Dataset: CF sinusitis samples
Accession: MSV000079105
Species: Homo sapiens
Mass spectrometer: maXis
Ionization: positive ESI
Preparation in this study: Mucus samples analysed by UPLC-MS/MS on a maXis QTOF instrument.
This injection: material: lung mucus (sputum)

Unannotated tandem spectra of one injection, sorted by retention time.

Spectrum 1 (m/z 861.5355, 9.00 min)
123.0402 / 284
133.0854 / 374
184.0751 / 741
186.0713 / 329
226.9445 / 297
270.9709 / 271
283.0304 / 329
286.9681 / 406
362.9302 / 335
390.8639 / 361
414.2772 / 277
428.8853 / 297
437.8966 / 367
447.3004 / 348
452.8949 / 303
542.4946 / 290
667.5021 / 316
701.2423 / 412
725.5655 / 748
726.5690 / 999
727.5627 / 290
738.7650 / 342
794.6033 / 297
796.6019 / 297
804.5781 / 374
805.5380 / 277
808.6194 / 297
858.4825 / 329

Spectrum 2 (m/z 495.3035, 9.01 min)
90.9773 / 64
156.9502 / 80
158.9638 / 73
204.9127 / 60
220.9257 / 83
221.1210 / 66
226.9537 / 111
228.9035 / 54
240.9178 / 51
261.1063 / 87
288.9268 / 54
289.9494 / 80
336.3640 / 70
344.8891 / 78
348.9035 / 50
353.6819 / 91
354.7306 / 74
358.1536 / 74
359.1863 / 73
365.8136 / 95
367.1890 / 70
382.3733 / 50
383.3716 / 85
402.9567 / 54
417.8374 / 70
435.2021 / 100
441.2180 / 78
495.3023 / 999

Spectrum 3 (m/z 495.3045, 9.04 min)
154.9371 / 149
158.9643 / 655
162.9455 / 99
171.0957 / 142
224.9283 / 142
226.9504 / 142
237.1148 / 162
256.8945 / 129
292.9018 / 129
294.9541 / 192
319.2070 / 106
336.3713 / 202
372.8818 / 126
381.3029 / 139
382.3687 / 136
383.4472 / 152
386.1761 / 66
400.8620 / 162
402.8449 / 155
415.1973 / 132
431.2296 / 139
488.1721 / 83
493.2950 / 132
495.3019 / 999

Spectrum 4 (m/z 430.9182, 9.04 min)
90.9741 / 416
109.1030 / 237
123.0115 / 327
158.9648 / 999
210.9738 / 224
226.9614 / 474
240.0258 / 295
255.1177 / 250
257.1019 / 359
278.9105 / 141
285.2681 / 224
300.8816 / 295
311.2954 / 147
327.2900 / 173
329.2985 / 218
332.8655 / 90
332.9998 / 263
356.2128 / 224
371.7720 / 122
393.2914 / 320
428.3579 / 282
429.3264 / 218

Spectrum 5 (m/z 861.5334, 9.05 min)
146.0006 / 339
158.9652 / 358
184.0712 / 346
185.0790 / 308
307.2494 / 421
396.0947 / 283
403.8281 / 314
409.3305 / 333
412.1088 / 258
467.2332 / 295
471.2426 / 459
519.4969 / 358
543.4824 / 264
561.5248 / 339
587.1789 / 333
656.8499 / 308
667.5017 / 459
674.6632 / 314
686.0837 / 289
708.7725 / 264
725.5579 / 999
725.6197 / 270
726.5633 / 873
745.2215 / 396
771.4938 / 308
772.6449 / 358
793.9160 / 264
804.9168 / 352

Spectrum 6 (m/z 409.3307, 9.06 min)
90.9773 / 211
146.9810 / 489
179.0452 / 80
184.0731 / 999
202.9914 / 321
226.9685 / 401
239.1479 / 343
242.9267 / 394
264.2707 / 890
276.9794 / 408
281.1085 / 233
282.2575 / 292
283.2648 / 350
290.8753 / 255
293.7062 / 146
334.8582 / 328
339.2171 / 139
362.2670 / 372
398.8762 / 139

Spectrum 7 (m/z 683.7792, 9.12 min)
216.9180 / 143
226.9519 / 159
227.1274 / 127
230.9345 / 135
241.1959 / 177
276.9331 / 125
291.0824 / 135
293.1948 / 112
294.9353 / 148
308.9122 / 125
349.2743 / 112
392.8535 / 161
397.8593 / 156
420.8573 / 148
422.2343 / 117
469.8223 / 114
510.1855 / 122
522.7862 / 109
542.4899 / 117
553.2599 / 154
642.9838 / 164
643.2982 / 999
644.2953 / 765
645.2906 / 226
647.3716 / 120
650.1190 / 127
667.5123 / 154
681.3326 / 164

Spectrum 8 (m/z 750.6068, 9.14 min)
97.0670 / 69
146.9761 / 61
158.9613 / 71
164.0098 / 64
184.0744 / 177
238.9233 / 68
247.2357 / 74
343.1358 / 68
361.2752 / 63
362.9264 / 57
409.2171 / 74
411.3510 / 56
413.2714 / 999
414.2709 / 371
414.9418 / 67
415.1810 / 74
415.2768 / 63
417.3250 / 60
498.9380 / 71
542.1609 / 69
571.4437 / 62
589.5637 / 57
606.5501 / 57
651.4035 / 60
666.4963 / 67
695.4662 / 72
715.0384 / 66
747.5976 / 116

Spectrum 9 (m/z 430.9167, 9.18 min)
90.9763 / 210
125.0106 / 165
142.9554 / 222
151.1114 / 38
158.9659 / 999
159.9691 / 188
161.1745 / 60
226.9503 / 207
227.0974 / 105
236.1198 / 105
256.1359 / 169
293.0926 / 131
300.8745 / 154
309.1081 / 113
311.1584 / 161
313.2120 / 139
321.2085 / 131
323.1518 / 60
344.2611 / 150
365.3151 / 146
428.3497 / 199

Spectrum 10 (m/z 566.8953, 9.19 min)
95.0870 / 127
125.0573 / 157
140.9588 / 154
158.9651 / 561
160.9699 / 192
217.0734 / 160
226.9530 / 999
226.9955 / 186
227.1274 / 183
229.1053 / 157
233.1202 / 148
274.9132 / 127
277.1351 / 148
288.1425 / 157
298.9168 / 118
319.2284 / 151
356.9306 / 151
360.3264 / 139
366.6896 / 124
391.8718 / 121
412.9132 / 160
458.8481 / 121
477.1452 / 151
479.2516 / 139
495.2507 / 121
543.8072 / 130
548.3043 / 174
563.8759 / 207

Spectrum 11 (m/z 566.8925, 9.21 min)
158.9662 / 142
160.9699 / 72
226.9520 / 999
227.0165 / 25
227.1424 / 26
228.9619 / 110
229.1053 / 147
230.9345 / 81
233.1172 / 98
265.1417 / 55
267.1970 / 74
282.2876 / 57
292.2652 / 98
330.9076 / 74
337.1712 / 76
337.9098 / 62
355.1318 / 87
376.3100 / 72
381.2990 / 91
390.8639 / 17
412.8687 / 108
431.8497 / 100
434.8036 / 55
449.4707 / 45
499.3071 / 74
534.3807 / 108
565.3419 / 43

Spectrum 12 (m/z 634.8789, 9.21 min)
90.9754 / 150
129.9857 / 141
135.0788 / 111
157.1373 / 170
158.9643 / 629
173.0773 / 101
226.9518 / 999
227.9625 / 289
228.9577 / 109
249.1608 / 111
277.1451 / 141
294.9419 / 136
295.1097 / 104
295.1541 / 104
311.2567 / 143
346.1025 / 104
381.2951 / 131
390.8757 / 133
433.8621 / 118
438.5086 / 131
458.8779 / 116
500.8737 / 131
502.8800 / 118
556.8657 / 126
564.2303 / 111
590.4387 / 158
632.5498 / 121
633.3510 / 121

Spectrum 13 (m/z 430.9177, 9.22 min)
90.9778 / 315
105.1114 / 126
156.9552 / 126
158.9651 / 999
166.1725 / 44
179.0718 / 176
224.9193 / 161
225.0208 / 85
226.9498 / 261
227.9500 / 110
281.0417 / 113
295.2328 / 183
297.1337 / 176
322.8800 / 167
324.8606 / 95
345.1627 / 123
357.2202 / 129
375.2105 / 47
428.3209 / 158
429.2605 / 120

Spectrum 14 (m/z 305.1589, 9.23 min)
91.0541 / 447
92.0549 / 313
212.2332 / 395
213.2433 / 403
290.1731 / 171
305.1552 / 999

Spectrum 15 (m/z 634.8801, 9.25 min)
158.9630 / 366
172.1151 / 123
185.1142 / 100
226.9538 / 999
228.9547 / 107
237.1148 / 109
258.9145 / 93
264.2674 / 114
277.1782 / 116
293.9962 / 84
294.9524 / 100
295.9479 / 100
296.1910 / 91
322.8764 / 105
349.2791 / 89
362.9340 / 84
390.8521 / 98
431.2751 / 141
456.3150 / 107
477.2104 / 114
482.7959 / 86
499.2448 / 89
538.8295 / 91
544.4896 / 121
551.7864 / 143
562.4873 / 86
575.4517 / 86
576.3448 / 84

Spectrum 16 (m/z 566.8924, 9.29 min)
104.1115 / 146
123.0469 / 136
136.0752 / 117
158.9631 / 344
159.9665 / 105
209.0818 / 122
226.9536 / 999
228.9547 / 98
229.7715 / 72
244.0167 / 93
287.1974 / 93
338.8653 / 136
362.8771 / 67
366.8687 / 57
366.9107 / 93
370.2846 / 100
390.8537 / 93
423.2532 / 108
433.0251 / 69
434.8990 / 117
438.6758 / 43
439.3263 / 48
502.7863 / 81
503.7686 / 103
505.4853 / 146
516.2722 / 105
565.3182 / 96
565.3513 / 86

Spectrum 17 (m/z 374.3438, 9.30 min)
105.0686 / 72
106.8715 / 28
119.0831 / 101
127.1470 / 123
132.0839 / 158
133.0891 / 116
150.0911 / 999
150.9353 / 55
151.0943 / 222
207.1037 / 74
222.9061 / 82
240.2695 / 19
241.2701 / 116
244.9036 / 122
276.1355 / 78
317.1658 / 93
331.2552 / 59
356.7990 / 36
374.3442 / 167

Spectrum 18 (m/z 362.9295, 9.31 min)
138.0347 / 159
158.9659 / 999
226.9578 / 416
230.0613 / 371
234.1514 / 386
282.8731 / 280
300.8925 / 431
318.9049 / 212

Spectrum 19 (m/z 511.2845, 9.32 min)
107.0711 / 224
136.1147 / 133
142.9408 / 999
143.1625 / 87
143.9470 / 240
144.9427 / 224
151.1456 / 224
158.9663 / 220
162.9531 / 245
174.9360 / 245
226.9475 / 249
242.9267 / 282
247.2450 / 203
261.2704 / 344
270.9873 / 211
280.9116 / 153
331.7879 / 240
374.1819 / 216
382.8317 / 145
417.8089 / 282

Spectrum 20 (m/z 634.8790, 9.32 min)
146.9834 / 192
150.1271 / 192
158.9650 / 573
164.9229 / 143
226.9536 / 999
227.9603 / 206
228.0281 / 241
278.1698 / 217
279.1964 / 213
294.9351 / 297
297.0068 / 171
300.8883 / 178
327.1892 / 143
336.9410 / 241
342.8298 / 206
362.9249 / 259
366.9031 / 171
381.1980 / 171
382.8823 / 154
384.8319 / 150
390.8539 / 189
446.2445 / 171
469.8481 / 140
478.9031 / 175
518.7759 / 143
548.2857 / 175
571.3295 / 234
601.3647 / 189

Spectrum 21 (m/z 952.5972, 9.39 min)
226.8816 / 55
226.9510 / 68
264.2868 / 69
336.9556 / 54
397.1411 / 65
401.1570 / 61
472.9197 / 64
502.8889 / 85
614.4415 / 58
617.8403 / 89
634.3631 / 68
676.7636 / 51
684.8696 / 55
723.9534 / 54
726.5239 / 72
727.5402 / 74
772.7168 / 50
821.6426 / 59
825.7266 / 66
883.0123 / 61
884.6104 / 999
884.7459 / 59
885.6215 / 715
886.0046 / 66
886.6071 / 292
887.6239 / 80
904.5265 / 68
906.5851 / 208

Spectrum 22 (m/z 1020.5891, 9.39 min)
198.2136 / 85
200.9465 / 112
226.9608 / 134
441.9247 / 81
449.1670 / 87
565.9856 / 87
608.8846 / 73
702.8823 / 124
712.8156 / 81
744.8630 / 91
745.7486 / 106
761.1647 / 130
770.4889 / 73
835.8224 / 83
880.6306 / 89
882.5806 / 75
884.6104 / 999
884.7163 / 112
885.6112 / 481
886.6241 / 288
887.6428 / 83
896.6607 / 142
906.7665 / 106
911.2787 / 89
945.6309 / 81
974.6138 / 87
975.5336 / 73
1018.5018 / 99

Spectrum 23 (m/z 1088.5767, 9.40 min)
226.9535 / 219
381.2951 / 149
566.8713 / 141
656.4317 / 141
690.2866 / 245
706.8663 / 149
726.5582 / 178
730.8561 / 152
778.5699 / 137
818.4226 / 193
884.6102 / 999
884.7104 / 152
885.6217 / 828
886.6188 / 245
887.6286 / 267
906.6425 / 178
907.5970 / 293
908.5892 / 219
927.6448 / 175
930.5992 / 141
941.7121 / 167
943.6185 / 160
950.6008 / 149
955.0731 / 178
964.6611 / 171
974.5916 / 134
1012.3185 / 189
1042.5564 / 227

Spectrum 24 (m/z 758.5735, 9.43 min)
104.1099 / 23
146.9785 / 23
148.9831 / 22
158.9663 / 22
164.0119 / 26
184.0743 / 999
185.0774 / 123
216.9239 / 22
226.9507 / 32
227.9530 / 22
301.2025 / 20
310.9268 / 21
337.2845 / 21
339.2921 / 23
340.2993 / 28
398.8921 / 24
399.2181 / 20
475.1996 / 25
485.8882 / 24
502.3134 / 20
505.8836 / 22
568.7588 / 20
573.4805 / 34
574.4866 / 20
737.5159 / 22
752.0718 / 25
756.5490 / 35
758.5744 / 135

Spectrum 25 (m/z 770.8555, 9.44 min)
125.0039 / 135
146.9810 / 124
164.0092 / 151
184.0725 / 999
207.1295 / 107
207.9982 / 120
226.9541 / 561
228.9607 / 118
292.0985 / 120
294.9429 / 104
362.9310 / 502
364.9424 / 111
392.2975 / 111
413.2773 / 133
420.9063 / 144
430.9216 / 206
431.9242 / 118
434.9156 / 131
491.2505 / 151
548.8404 / 135
563.5485 / 144
585.5137 / 120
629.1158 / 146
684.9113 / 122
708.5341 / 231
711.5332 / 151
729.4782 / 122
768.6284 / 111

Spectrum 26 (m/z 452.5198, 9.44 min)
135.0094 / 90
143.0030 / 72
173.0747 / 68
239.0063 / 83
242.2820 / 77
247.7366 / 9
250.1639 / 88
250.9610 / 51
258.0346 / 57
270.3128 / 70
273.2493 / 42
295.1678 / 71
301.2888 / 41
322.8692 / 45
329.2408 / 70
344.8522 / 49
371.1697 / 70
375.2413 / 64
382.3140 / 80
383.0848 / 72
385.1834 / 48
393.2362 / 77
450.2432 / 77
452.5212 / 999

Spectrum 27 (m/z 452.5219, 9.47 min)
158.9638 / 64
187.0690 / 96
215.2563 / 96
228.2758 / 69
238.0965 / 34
242.2789 / 98
249.9216 / 91
251.8698 / 13
265.1028 / 51
278.8673 / 10
330.9294 / 47
333.2105 / 71
368.1927 / 32
371.1736 / 83
387.1898 / 66
413.2611 / 101
436.2240 / 51
450.2474 / 30
452.5192 / 999

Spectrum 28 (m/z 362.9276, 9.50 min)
90.9754 / 257
156.9477 / 335
158.9628 / 999
226.9460 / 395
230.0571 / 502
242.0528 / 239
276.1586 / 299
300.8779 / 90
307.1587 / 203
331.1212 / 156
335.1861 / 221

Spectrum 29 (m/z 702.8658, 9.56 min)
135.0025 / 67
158.9646 / 140
184.0746 / 999
185.0776 / 63
200.9493 / 46
226.9532 / 580
259.1227 / 52
277.9076 / 55
294.9438 / 108
324.9467 / 48
347.1808 / 51
362.9285 / 136
366.8421 / 63
382.8823 / 56
409.1447 / 55
430.9187 / 130
442.4227 / 55
500.3839 / 83
500.8158 / 49
524.5214 / 73
525.2737 / 56
538.8018 / 66
540.8132 / 50
558.2661 / 74
567.4590 / 67
592.4812 / 57
630.8291 / 62
638.4700 / 64

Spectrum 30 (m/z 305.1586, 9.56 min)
91.0558 / 567
212.2384 / 999
213.2375 / 241
250.1293 / 314
289.1468 / 270
298.7896 / 34
305.1577 / 629

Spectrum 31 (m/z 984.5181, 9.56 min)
200.9493 / 129
203.0595 / 121
205.0866 / 133
226.9595 / 153
239.0894 / 170
572.8718 / 102
713.7351 / 112
751.5807 / 112
759.7871 / 109
766.7314 / 143
777.7482 / 107
779.2698 / 138
780.5628 / 999
780.8094 / 107
781.5621 / 189
781.6716 / 121
819.4990 / 114
821.8822 / 124
845.6266 / 119
848.5420 / 155
848.5876 / 184
850.5801 / 199
854.0391 / 126
874.0989 / 119
932.0082 / 114
944.0404 / 126
958.7054 / 107
962.6841 / 124

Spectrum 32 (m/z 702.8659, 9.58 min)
158.9652 / 124
184.0740 / 999
185.0787 / 124
186.0740 / 106
216.9180 / 65
226.9565 / 548
240.9301 / 88
268.9435 / 78
271.1249 / 66
294.9404 / 123
330.8895 / 62
337.2772 / 62
343.1616 / 69
362.8657 / 78
362.9301 / 249
430.9200 / 97
437.1931 / 90
484.8622 / 62
486.8143 / 68
492.1111 / 61
499.8275 / 71
540.2857 / 68
541.8597 / 61
549.8853 / 65
580.8036 / 65
673.3663 / 93
695.0845 / 66
699.9938 / 72

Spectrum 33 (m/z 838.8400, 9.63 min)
170.1105 / 216
173.0773 / 220
184.0748 / 419
226.9499 / 504
294.9442 / 322
301.9248 / 216
362.9329 / 999
391.2968 / 250
430.9190 / 732
465.1921 / 216
498.9077 / 305
515.4857 / 207
526.8851 / 233
634.8945 / 216
651.5305 / 212
660.8165 / 212
678.7376 / 212
697.5240 / 292
702.8032 / 224
706.7711 / 262
723.5197 / 267
748.7680 / 229
767.6079 / 271
772.4850 / 224
780.5449 / 419
781.5806 / 245
834.5192 / 229
835.6554 / 258

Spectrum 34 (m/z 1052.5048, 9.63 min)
104.1079 / 202
158.9588 / 193
216.1449 / 229
226.9547 / 291
243.9453 / 224
362.9378 / 273
378.9050 / 197
437.1931 / 260
569.3760 / 229
626.8316 / 273
715.8901 / 179
726.5367 / 296
780.5669 / 999
781.5530 / 896
782.5602 / 237
783.5830 / 211
824.6746 / 197
834.6491 / 188
835.6671 / 224
848.5496 / 291
849.5587 / 229
868.7527 / 197
896.7952 / 233
898.7716 / 215
915.8143 / 278
917.5135 / 197
951.1716 / 184
968.5654 / 242

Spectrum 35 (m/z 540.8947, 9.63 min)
135.0025 / 86
150.1246 / 125
158.9663 / 57
200.9529 / 999
216.9239 / 90
226.9517 / 176
265.9706 / 111
268.9353 / 61
269.9563 / 63
270.9767 / 223
283.2715 / 98
285.1874 / 102
291.2148 / 129
291.8979 / 82
336.9238 / 154
339.1621 / 74
347.1845 / 78
402.9567 / 127
404.9033 / 127
424.9911 / 117
430.9197 / 74
465.2393 / 68
498.8091 / 84
499.2893 / 104
502.4978 / 113
537.6237 / 61
538.3399 / 74
538.6021 / 98

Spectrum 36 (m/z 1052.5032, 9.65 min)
126.0899 / 169
238.0658 / 143
338.9532 / 134
362.9132 / 108
644.2410 / 159
697.5054 / 115
697.5475 / 140
722.4922 / 118
723.2842 / 216
756.5047 / 137
758.7781 / 127
780.5532 / 999
781.5484 / 465
808.5515 / 118
808.6194 / 130
809.5875 / 146
832.0695 / 111
844.6141 / 197
847.7056 / 162
848.5330 / 248
849.5458 / 159
849.6014 / 216
870.6778 / 127
900.2101 / 220
916.1516 / 150
921.7563 / 134
927.8873 / 143
955.7067 / 181

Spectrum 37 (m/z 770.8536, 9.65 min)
120.9695 / 59
146.9893 / 57
184.0755 / 999
185.0740 / 69
194.9961 / 70
200.9493 / 54
207.9982 / 55
226.9524 / 314
253.8509 / 71
282.1137 / 55
286.9647 / 53
289.2923 / 59
294.9380 / 57
308.9402 / 65
314.1038 / 89
362.9324 / 155
430.9167 / 158
431.3949 / 53
520.5543 / 67
571.2581 / 61
580.7632 / 67
594.7699 / 55
597.4870 / 57
610.0883 / 58
711.5174 / 84
721.4762 / 65
731.5087 / 58
767.5528 / 54

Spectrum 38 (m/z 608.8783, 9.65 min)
111.1203 / 193
135.0071 / 200
150.9769 / 252
158.9645 / 457
173.0773 / 215
180.9597 / 163
197.9699 / 208
200.9531 / 999
208.9465 / 130
226.9532 / 320
249.1567 / 256
255.2353 / 160
263.8825 / 134
269.0121 / 126
270.9764 / 193
280.1117 / 149
285.1437 / 149
336.9258 / 275
362.9150 / 230
407.8776 / 149
434.8907 / 134
436.8394 / 223
447.2499 / 204
477.8845 / 212
488.8583 / 189
538.4138 / 137
568.3365 / 134
575.5186 / 200

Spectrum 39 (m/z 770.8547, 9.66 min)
145.9982 / 71
146.9882 / 70
158.9650 / 172
159.9716 / 81
164.0090 / 73
184.0742 / 999
209.0760 / 77
226.9545 / 482
227.9590 / 107
270.9742 / 69
294.9421 / 77
361.2752 / 69
362.9297 / 220
413.2611 / 118
430.9124 / 126
456.8211 / 76
469.9387 / 70
493.8344 / 78
563.5546 / 70
597.4959 / 115
597.5932 / 74
598.5094 / 73
707.5014 / 69
710.5432 / 80
721.1501 / 70
758.5369 / 70
758.5904 / 78
768.6185 / 115

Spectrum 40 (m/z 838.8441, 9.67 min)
201.9521 / 184
226.9528 / 999
227.9544 / 184
294.9491 / 312
295.9376 / 195
362.9257 / 309
362.9668 / 209
420.9022 / 261
430.9185 / 911
439.2220 / 187
496.8376 / 176
498.8847 / 224
502.8755 / 217
550.8190 / 283
566.8808 / 180
618.7855 / 180
627.9033 / 202
652.5630 / 235
652.6028 / 176
653.5488 / 209
655.5855 / 176
663.3181 / 320
671.7663 / 217
724.7515 / 195
770.6129 / 176
774.5601 / 195
780.5368 / 253
835.6592 / 272

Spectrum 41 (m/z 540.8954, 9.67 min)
132.9913 / 168
135.0025 / 106
135.0556 / 145
144.0759 / 162
200.9500 / 999
226.9505 / 148
245.9075 / 112
265.9611 / 207
269.9661 / 109
270.9833 / 143
336.9316 / 409
337.8659 / 145
346.8730 / 134
362.9492 / 176
404.9047 / 115
406.9296 / 98
407.2026 / 106
449.2513 / 129
477.2017 / 118
498.5114 / 168
502.4948 / 336
503.4905 / 123
537.6152 / 179
538.4185 / 134
538.6104 / 221
539.2130 / 115
539.2639 / 118
539.3286 / 243

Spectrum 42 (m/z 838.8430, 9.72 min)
147.1185 / 179
158.9613 / 351
175.0018 / 169
207.9982 / 183
217.1232 / 210
226.9519 / 582
355.2331 / 179
362.9251 / 675
363.9394 / 186
376.8970 / 190
378.8507 / 179
417.2152 / 172
430.9184 / 999
448.4755 / 183
467.8788 / 231
510.3293 / 186
561.4022 / 172
598.8052 / 200
623.7709 / 186
624.8749 / 186
655.6161 / 245
689.7794 / 169
697.5244 / 300
736.7810 / 210
748.8606 / 186
768.5974 / 258
778.3533 / 172
830.5660 / 186

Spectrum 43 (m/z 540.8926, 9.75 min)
129.9940 / 164
135.0024 / 154
148.0009 / 147
163.9684 / 138
165.0890 / 174
200.9528 / 999
202.9914 / 180
216.9297 / 183
226.9523 / 275
244.9721 / 151
245.9449 / 170
264.1671 / 144
265.2875 / 236
265.9672 / 193
266.9693 / 131
270.9820 / 298
279.1366 / 167
284.1767 / 160
286.3245 / 180
295.3046 / 151
318.8978 / 210
378.9050 / 154
381.8510 / 239
402.8568 / 141
415.3108 / 131
466.5581 / 187
502.4978 / 170
537.6118 / 141

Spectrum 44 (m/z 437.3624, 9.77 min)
98.9248 / 999
115.0760 / 732
233.1536 / 718
240.9235 / 746
265.1546 / 563
317.1658 / 633
319.0897 / 535
322.8621 / 675
340.3250 / 479
349.1489 / 633
366.8649 / 450
371.1626 / 817
405.7862 / 619
435.2726 / 619

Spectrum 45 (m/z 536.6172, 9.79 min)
129.9878 / 171
146.9810 / 139
200.9606 / 122
221.1180 / 110
230.9193 / 151
240.9178 / 151
254.2823 / 151
254.8952 / 136
255.0859 / 125
263.9278 / 130
264.2739 / 136
265.9622 / 151
266.9043 / 145
277.1749 / 182
284.2773 / 130
286.0451 / 153
330.2418 / 153
333.2141 / 127
366.9069 / 110
374.8521 / 153
379.3002 / 113
390.8560 / 133
434.8907 / 162
466.5452 / 116
490.2189 / 116
502.2822 / 133
534.1921 / 113
536.6124 / 999

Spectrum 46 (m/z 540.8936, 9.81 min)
129.9948 / 158
135.0032 / 205
174.9492 / 178
183.1024 / 131
197.9783 / 120
200.9535 / 999
226.9531 / 146
235.1239 / 175
244.2251 / 149
253.0651 / 172
254.2920 / 202
283.2883 / 123
288.8930 / 114
308.9087 / 146
337.2114 / 102
375.2220 / 181
398.8762 / 105
421.3311 / 114
424.2488 / 146
470.2106 / 114
472.3362 / 120
472.8251 / 123
502.5199 / 158
503.4835 / 146
537.6447 / 137
538.5847 / 225
539.2823 / 126
539.3887 / 123

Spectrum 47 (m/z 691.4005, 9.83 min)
146.9930 / 74
158.9677 / 78
200.9570 / 165
216.9247 / 185
226.9515 / 54
281.9466 / 67
285.0059 / 71
310.9233 / 56
311.3032 / 61
313.2790 / 55
336.9272 / 63
352.9026 / 122
361.0256 / 64
362.7634 / 55
362.9287 / 56
366.8954 / 52
419.9596 / 78
420.3063 / 63
442.8666 / 57
466.5297 / 151
467.5440 / 72
487.0646 / 55
533.8793 / 57
542.8840 / 60
552.5439 / 83
558.7834 / 64
624.5068 / 60
691.4012 / 999

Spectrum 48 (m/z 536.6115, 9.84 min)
129.9890 / 402
132.1022 / 101
158.9640 / 70
163.0675 / 89
197.9811 / 115
200.9550 / 109
226.9429 / 74
242.9547 / 72
262.9232 / 111
264.2610 / 120
265.9601 / 200
267.0474 / 95
271.1380 / 140
282.2776 / 99
282.3010 / 91
298.9168 / 76
299.1612 / 76
308.9122 / 78
330.8787 / 86
351.1451 / 107
360.3301 / 72
367.0251 / 72
422.8971 / 72
469.3220 / 101
492.5571 / 66
495.2817 / 84
512.8186 / 99
536.6159 / 999

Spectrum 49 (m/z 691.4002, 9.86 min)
90.9773 / 287
135.0058 / 385
158.9630 / 320
200.9482 / 575
216.9301 / 333
226.9547 / 901
227.9590 / 300
240.0813 / 438
257.2296 / 294
262.1977 / 392
265.9752 / 359
268.9696 / 346
282.9534 / 333
284.9891 / 307
308.9892 / 418
329.2372 / 379
333.2141 / 385
364.9348 / 353
398.8841 / 320
466.8676 / 372
467.5387 / 333
493.1270 / 353
516.7155 / 438
535.2229 / 372
638.8472 / 313
659.4129 / 327
689.5213 / 333
691.3977 / 999

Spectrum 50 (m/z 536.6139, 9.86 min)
90.9792 / 102
128.9531 / 133
129.9904 / 98
158.9673 / 129
226.9495 / 96
230.9314 / 110
264.2655 / 139
264.9149 / 98
265.9849 / 76
270.3128 / 102
281.2153 / 104
282.2776 / 90
282.3076 / 96
297.3430 / 84
308.9017 / 76
329.2516 / 96
332.8982 / 92
333.0216 / 80
364.8246 / 72
372.1635 / 84
374.8983 / 78
400.2845 / 76
402.8329 / 76
436.9892 / 78
453.2338 / 94
533.3782 / 100
534.3715 / 63
536.6161 / 999

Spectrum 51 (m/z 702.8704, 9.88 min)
107.0883 / 102
135.0071 / 79
158.9659 / 207
168.1538 / 95
184.0744 / 293
208.9494 / 89
226.9541 / 999
227.9602 / 114
252.2755 / 84
253.2710 / 108
256.2679 / 142
264.2698 / 854
265.2714 / 294
282.2815 / 305
282.3018 / 169
283.2836 / 95
294.9401 / 111
362.9268 / 300
363.9432 / 84
412.8647 / 85
430.9198 / 104
466.5311 / 94
502.5013 / 205
503.5099 / 164
520.5106 / 264
682.5629 / 111
682.5711 / 111
699.6909 / 84
